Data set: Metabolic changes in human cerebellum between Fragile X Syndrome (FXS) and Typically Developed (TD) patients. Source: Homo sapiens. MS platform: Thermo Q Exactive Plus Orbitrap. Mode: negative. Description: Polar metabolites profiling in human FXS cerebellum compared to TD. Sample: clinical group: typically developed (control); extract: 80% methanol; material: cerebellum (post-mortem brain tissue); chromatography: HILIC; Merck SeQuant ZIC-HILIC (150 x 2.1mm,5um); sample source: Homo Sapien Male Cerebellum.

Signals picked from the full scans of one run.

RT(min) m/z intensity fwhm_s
0.48 93.008 2.9e4 7
0.48 125.035 2.8e4 15
0.48 108.055 2.7e4 6
0.48 214.072 2.6e4 10
0.48 230.104 2.5e4 4
0.50 89.023 2.2e5 34
0.50 84.008 1.8e5 32
0.50 121.028 1.7e5 9
0.55 195.905 3.5e4 111
0.58 145.086 3.0e4 60
0.58 144.056 2.7e4 7
0.60 75.007 1.6e5 9
0.62 121.028 1.9e5 19
0.62 91.021 1.8e5 12
0.67 133.991 2.0e5 16
0.67 120.065 9.1e4 19
0.67 97.028 2.5e4 6
0.77 120.056 1.7e5 10
0.77 148.051 1.6e5 6
0.77 91.029 1.6e5 15
0.77 131.035 1.5e5 6
0.77 171.067 1.5e5 10
0.77 130.040 1.5e5 4
0.77 157.051 1.4e5 10
0.77 186.078 1.4e5 4
0.77 133.051 1.2e5 4
0.77 118.040 1.2e5 4
0.77 163.062 1.1e5 19
0.77 159.067 1.1e5 10
0.77 162.066 9.7e4 4
0.77 147.067 8.9e4 13
0.77 198.078 8.7e4 7
0.77 187.062 7.4e4 7
0.77 189.077 7.0e4 4
0.77 172.062 6.5e4 4
0.77 177.077 6.4e4 9
0.77 173.082 6.2e4 19
0.77 173.046 5.8e4 6
0.77 146.071 5.5e4 9
0.77 210.078 5.1e4 4
